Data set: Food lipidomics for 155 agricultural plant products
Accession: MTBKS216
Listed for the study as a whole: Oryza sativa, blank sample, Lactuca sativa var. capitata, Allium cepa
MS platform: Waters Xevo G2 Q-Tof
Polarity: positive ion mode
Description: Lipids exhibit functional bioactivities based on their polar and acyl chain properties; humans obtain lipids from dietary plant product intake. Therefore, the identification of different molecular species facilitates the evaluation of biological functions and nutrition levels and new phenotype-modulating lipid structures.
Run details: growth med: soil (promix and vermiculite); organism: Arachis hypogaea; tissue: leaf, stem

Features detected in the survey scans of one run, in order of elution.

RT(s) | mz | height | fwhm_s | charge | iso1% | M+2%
260 | 903.571 | 6.6e2 | 28 | - | - | -
262 | 688.490 | 2.0e3 | 59 | - | - | -
262 | 1457.075 | 1.1e3 | 13 | - | - | -
262 | 427.382 | 9.4e2 | 13 | - | - | -
262 | 795.587 | 8.6e2 | 13 | - | - | -
262 | 567.415 | 6.3e2 | 23 | - | - | -
264 | 1529.156 | 1.1e3 | 11 | - | - | -
266 | 622.544 | 1.6e3 | 8 | - | - | -
266 | 149.022 | 5.6e2 | 20 | - | - | -
268 | 921.514 | 1.3e3 | 23 | - | - | -
268 | 1579.987 | 1.1e3 | 10 | - | - | -
268 | 923.504 | 6.5e2 | 13 | - | - | -
271 | 841.637 | 8.5e2 | 20 | - | - | -
271 | 914.693 | 6.0e2 | 8 | - | - | -
272 | 791.614 | 6.4e2 | 10 | - | - | -
275 | 708.560 | 6.2e2 | 8 | - | - | -
275 | 945.597 | 3.7e2 | 10 | - | - | -
275 | 842.653 | 3.5e2 | 10 | - | - | -
277 | 826.638 | 6.8e2 | 10 | - | - | -
277 | 994.658 | 6.0e2 | 12 | - | - | -
279 | 890.527 | 1.5e3 | 8 | - | - | -
279 | 732.561 | 9.6e2 | 12 | - | - | -
279 | 149.028 | 4.2e2 | 16 | - | - | -
280 | 808.606 | 7.9e2 | 16 | - | - | -
280 | 336.278 | 3.4e2 | 21 | - | - | -
282 | 778.531 | 8.3e2 | 23 | - | - | -
285 | 446.367 | 9.8e2 | 15 | - | - | -
285 | 919.576 | 5.0e2 | 18 | - | - | -
287 | 963.574 | 1.2e3 | 17 | - | - | -
287 | 188.957 | 1.0e3 | 12 | - | - | -
287 | 887.525 | 9.1e2 | 8 | - | - | -
289 | 552.432 | 6.4e2 | 15 | - | - | -
289 | 839.662 | 5.4e2 | 14 | - | - | -
289 | 766.613 | 3.7e2 | 13 | - | - | -
291 | 917.543 | 1.2e3 | 12 | - | - | -
291 | 673.484 | 1.1e3 | 31 | - | - | -
291 | 453.461 | 7.2e2 | 10 | - | - | -
291 | 598.478 | 4.2e2 | 12 | - | - | -
293 | 746.567 | 1.9e3 | 13 | - | - | -
293 | 570.438 | 1.6e3 | 17 | - | - | -
293 | 662.568 | 1.6e3 | 9 | - | - | -
293 | 963.593 | 1.6e3 | 8 | - | - | -
293 | 391.285 | 1.5e3 | 36 | - | - | -
293 | 949.595 | 1.0e3 | 17 | 1 | 77 | -
293 | 931.597 | 9.3e2 | 19 | - | - | -
293 | 571.432 | 8.6e2 | 13 | - | - | -
293 | 149.021 | 6.9e2 | 17 | - | - | -
293 | 612.506 | 5.7e2 | 11 | - | - | -
293 | 664.579 | 4.7e2 | 18 | - | - | -
293 | 139.126 | 4.3e2 | 20 | - | - | -
295 | 567.418 | 1.1e3 | 12 | - | - | -
295 | 712.497 | 1.0e3 | 16 | - | - | -
295 | 765.610 | 8.5e2 | 28 | - | - | -
295 | 697.478 | 8.3e2 | 31 | 1 | 25 | -
295 | 901.553 | 7.1e2 | 12 | - | - | -
295 | 689.494 | 6.9e2 | 29 | - | - | -
295 | 628.495 | 3.4e2 | 12 | - | - | -
297 | 673.476 | 1.0e3 | 26 | - | - | -
297 | 129.102 | 4.8e2 | 16 | - | - | -
297 | 695.461 | 3.6e2 | 17 | - | - | -
299 | 845.610 | 1.5e3 | 14 | 1 | 29 | -
299 | 998.710 | 1.2e3 | 7 | - | - | -
299 | 977.597 | 6.6e2 | 11 | - | - | -
300 | 783.579 | 1.7e3 | 17 | - | - | -
300 | 828.642 | 1.2e3 | 8 | - | - | -
300 | 781.560 | 1.1e3 | 17 | - | - | -
300 | 623.540 | 8.4e2 | 14 | - | - | -
300 | 846.655 | 3.9e2 | 15 | - | - | -
301 | 427.376 | 3.8e2 | 11 | - | - | -
302 | 852.648 | 1.7e3 | 7 | - | - | -
302 | 170.130 | 8.3e2 | 13 | - | - | -
302 | 190.959 | 7.8e2 | 15 | - | - | -
302 | 967.582 | 6.7e2 | 7 | - | - | -
302 | 813.630 | 5.9e2 | 12 | - | - | -
302 | 719.551 | 4.4e2 | 18 | - | - | -
306 | 445.367 | 1.9e3 | 10 | - | - | -
306 | 716.528 | 1.4e3 | 22 | - | - | -
306 | 792.648 | 1.2e3 | 11 | - | - | -
306 | 593.472 | 9.6e2 | 14 | - | - | -
306 | 581.477 | 7.3e2 | 12 | - | - | -
306 | 843.672 | 6.5e2 | 6 | - | - | -
308 | 688.488 | 1.1e3 | 10 | - | - | -
314 | 896.879 | 1.0e3 | 5 | - | - | -
314 | 894.756 | 8.2e2 | 9 | - | - | -
314 | 616.251 | 6.4e2 | 7 | - | - | -
314 | 896.704 | 8.7e2 | 5 | - | - | -
316 | 895.945 | 1.1e3 | 5 | - | - | -
316 | 615.251 | 9.8e2 | 11 | - | - | -
316 | 981.527 | 6.5e2 | 7 | - | - | -
317 | 1567.042 | 9.0e2 | 7 | - | - | -
317 | 1000.730 | 6.4e2 | 5 | - | - | -
317 | 573.466 | 3.9e2 | 11 | - | - | -
320 | 858.622 | 1.4e3 | 17 | - | - | -
320 | 446.368 | 7.5e2 | 6 | - | - | -
320 | 612.489 | 5.7e2 | 25 | - | - | -
322 | 782.647 | 1.8e3 | 13 | - | - | -
322 | 552.506 | 1.7e3 | 9 | - | - | -
322 | 601.520 | 1.1e3 | 13 | - | - | -
322 | 718.543 | 7.2e2 | 27 | - | - | -
322 | 692.513 | 7.0e2 | 24 | - | - | -
